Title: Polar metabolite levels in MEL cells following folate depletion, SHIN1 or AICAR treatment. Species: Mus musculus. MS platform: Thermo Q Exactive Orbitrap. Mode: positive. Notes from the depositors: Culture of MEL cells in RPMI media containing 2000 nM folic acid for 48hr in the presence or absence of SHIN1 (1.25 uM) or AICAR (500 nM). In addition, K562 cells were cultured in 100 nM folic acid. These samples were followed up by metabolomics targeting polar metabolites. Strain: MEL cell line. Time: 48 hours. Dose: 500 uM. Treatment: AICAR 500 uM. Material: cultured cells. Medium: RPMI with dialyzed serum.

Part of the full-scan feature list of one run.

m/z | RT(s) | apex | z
229.155 | 292 | 1.0e6 | -
365.119 | 292 | 8.9e5 | 1
176.107 | 292 | 8.4e5 | -
352.151 | 292 | 6.3e5 | -
227.139 | 292 | 6.1e5 | -
124.085 | 292 | 5.5e5 | -
629.179 | 292 | 5.5e5 | -
617.151 | 292 | 5.2e5 | -
129.109 | 292 | 4.4e5 | -
154.098 | 292 | 4.4e5 | -
502.156 | 292 | 3.4e5 | 1
286.104 | 292 | 3.3e5 | -
95.060 | 292 | 2.5e5 | -
264.072 | 293 | 7.3e5 | -
347.109 | 293 | 7.0e5 | 1
178.118 | 293 | 6.4e5 | -
512.184 | 293 | 5.8e5 | -
400.066 | 293 | 5.2e5 | -
131.049 | 293 | 5.0e5 | -
291.119 | 293 | 4.9e5 | -
299.088 | 293 | 4.8e5 | -
554.194 | 293 | 4.6e5 | -
174.107 | 293 | 4.1e5 | -
808.585 | 293 | 3.3e5 | -
202.035 | 293 | 3.3e5 | -
188.019 | 293 | 3.0e5 | -
280.084 | 293 | 3.0e5 | -
231.050 | 293 | 2.9e5 | -
513.007 | 293 | 2.7e5 | -
345.047 | 293 | 2.5e5 | -
220.045 | 295 | 1.7e6 | -
144.982 | 295 | 1.4e6 | -
140.080 | 295 | 1.2e6 | -
158.090 | 295 | 1.1e6 | -
114.073 | 295 | 6.5e5 | -
128.107 | 295 | 5.6e5 | -
261.072 | 295 | 3.7e5 | -
420.202 | 295 | 3.7e5 | -
782.569 | 295 | 3.2e5 | -
486.161 | 295 | 4.8e5 | -
398.151 | 296 | 1.9e6 | 1
496.189 | 296 | 8.2e5 | -
149.060 | 296 | 7.1e5 | -
120.084 | 296 | 5.4e5 | -
377.088 | 296 | 4.4e5 | -
489.047 | 296 | 4.3e5 | 1
158.045 | 296 | 3.6e5 | -
168.091 | 296 | 2.8e5 | -
496.037 | 296 | 2.8e5 | -
544.167 | 296 | 2.6e5 | 1
511.199 | 296 | 2.5e5 | -
223.069 | 298 | 1.3e6 | -
165.066 | 298 | 1.0e6 | -
287.124 | 298 | 6.7e5 | 1
444.126 | 298 | 4.1e5 | -
493.189 | 298 | 3.5e5 | -
156.029 | 298 | 2.9e5 | -
397.117 | 298 | 2.7e5 | -
120.102 | 299 | 3.2e5 | -
785.589 | 299 | 2.7e5 | -
241.082 | 300 | 1.3e6 | 1
231.061 | 300 | 1.2e6 | -
204.051 | 300 | 7.9e5 | -
174.040 | 300 | 7.5e5 | -
325.122 | 300 | 7.0e5 | 1
216.087 | 300 | 5.2e5 | -
511.029 | 300 | 5.2e5 | -
262.056 | 300 | 4.8e5 | -
687.216 | 300 | 4.2e5 | -
200.056 | 300 | 3.7e5 | -
346.161 | 300 | 2.6e5 | -
192.051 | 302 | 1.2e6 | -
290.087 | 302 | 7.7e5 | 1
274.055 | 302 | 4.8e5 | -
226.180 | 302 | 4.2e5 | -
136.077 | 302 | 4.2e5 | -
414.246 | 302 | 3.5e5 | -
277.103 | 302 | 3.3e5 | -
375.099 | 302 | 3.1e5 | -
302.098 | 302 | 2.5e5 | -
146.045 | 303 | 5.9e5 | -
186.088 | 303 | 3.5e5 | -
252.087 | 303 | 2.7e5 | -
343.114 | 305 | 1.8e6 | 1
275.088 | 305 | 1.7e6 | 1
265.103 | 305 | 1.5e6 | -
368.100 | 305 | 1.2e6 | 1
187.108 | 305 | 1.2e6 | -
197.092 | 305 | 9.1e5 | -
206.066 | 305 | 8.5e5 | -
273.108 | 305 | 6.4e5 | -
233.077 | 305 | 4.1e5 | -
305.098 | 305 | 3.4e5 | -
331.114 | 305 | 3.2e5 | -
367.105 | 305 | 2.5e5 | -
146.981 | 306 | 4.9e5 | -
222.061 | 306 | 4.1e5 | -
177.087 | 306 | 3.6e5 | -
294.155 | 306 | 3.3e5 | -
166.071 | 306 | 2.9e5 | -
214.083 | 306 | 2.9e5 | -
218.114 | 306 | 2.6e5 | -
233.113 | 308 | 1.7e6 | 1
270.120 | 308 | 1.6e6 | -
204.087 | 308 | 1.2e6 | -
269.136 | 308 | 1.1e6 | -
302.125 | 308 | 6.9e5 | 1
401.069 | 308 | 5.1e5 | 1
143.045 | 308 | 4.4e5 | -
346.075 | 308 | 4.1e5 | -
214.071 | 308 | 3.2e5 | -
278.123 | 308 | 3.0e5 | -
744.591 | 308 | 3.0e5 | -
198.088 | 308 | 2.6e5 | -
318.082 | 309 | 1.7e6 | -
238.092 | 309 | 1.5e6 | -
312.152 | 309 | 1.5e6 | -
139.098 | 309 | 1.2e6 | -
234.061 | 309 | 1.1e6 | -
324.093 | 309 | 7.2e5 | -
264.108 | 309 | 7.2e5 | -
246.061 | 309 | 6.0e5 | -
266.087 | 309 | 5.2e5 | -
172.108 | 309 | 4.5e5 | -
340.064 | 309 | 3.4e5 | -
216.051 | 309 | 3.2e5 | -
290.135 | 309 | 3.1e5 | -
136.061 | 309 | 2.8e5 | -
339.345 | 310 | 3.8e5 | -
240.098 | 310 | 3.6e5 | -
244.129 | 310 | 3.0e5 | -
118.050 | 312 | 9.8e5 | -
121.069 | 312 | 4.6e5 | -
189.074 | 312 | 3.5e5 | -
103.039 | 313 | 9.9e5 | -
284.099 | 313 | 7.3e5 | -
273.084 | 313 | 6.8e5 | -
142.061 | 313 | 6.3e5 | -
130.159 | 315 | 2.2e6 | -
183.077 | 315 | 2.0e6 | -
256.104 | 315 | 8.4e5 | 1
116.034 | 315 | 7.3e5 | -
273.120 | 315 | 6.6e5 | -
240.109 | 315 | 6.4e5 | -
252.034 | 315 | 6.1e5 | -
304.114 | 315 | 5.8e5 | -
119.082 | 315 | 4.7e5 | -
85.029 | 315 | 3.8e5 | -
201.084 | 315 | 2.8e5 | -
479.103 | 315 | 2.8e5 | 1
112.051 | 316 | 2.0e6 | -
138.043 | 316 | 1.4e6 | -
288.083 | 316 | 1.3e6 | 1
222.098 | 316 | 7.9e5 | -
228.098 | 316 | 6.8e5 | -
272.076 | 316 | 3.7e5 | -
203.067 | 316 | 3.6e5 | -
221.113 | 316 | 2.8e5 | -
295.066 | 318 | 1.2e6 | 1
175.002 | 318 | 7.7e5 | -
150.040 | 318 | 4.9e5 | -
142.050 | 318 | 3.3e5 | -
129.059 | 318 | 3.3e5 | -
202.071 | 319 | 1.7e6 | 1
268.103 | 319 | 9.5e5 | 1
275.158 | 319 | 8.9e5 | -
137.052 | 319 | 6.4e5 | -
319.114 | 319 | 5.7e5 | -
137.040 | 319 | 4.4e5 | -
113.035 | 319 | 3.0e5 | -
268.141 | 321 | 2.0e6 | -
301.120 | 321 | 7.4e5 | -
111.050 | 321 | 5.6e5 | -
364.137 | 321 | 3.7e5 | -
175.096 | 322 | 1.5e6 | -
242.066 | 322 | 4.6e5 | -
251.070 | 322 | 4.0e5 | -
137.071 | 323 | 1.9e6 | -
112.052 | 323 | 1.5e6 | -
189.087 | 323 | 1.2e6 | -
129.061 | 323 | 8.4e5 | -
152.048 | 323 | 7.0e5 | -
329.115 | 323 | 5.8e5 | -
173.031 | 323 | 5.7e5 | -
173.080 | 323 | 5.4e5 | -
108.068 | 323 | 5.3e5 | -
111.048 | 323 | 3.5e5 | -
173.084 | 325 | 2.1e6 | -
111.051 | 325 | 1.5e6 | -
129.061 | 325 | 1.2e6 | -
257.094 | 325 | 8.7e5 | -
97.040 | 325 | 2.7e5 | -
285.089 | 326 | 8.4e5 | 1
173.153 | 326 | 5.5e5 | -
151.048 | 326 | 3.5e5 | -
86.060 | 326 | 3.1e5 | -
217.098 | 326 | 3.1e5 | -
158.154 | 326 | 2.5e5 | -
173.100 | 328 | 1.4e6 | -
82.053 | 328 | 1.0e6 | -
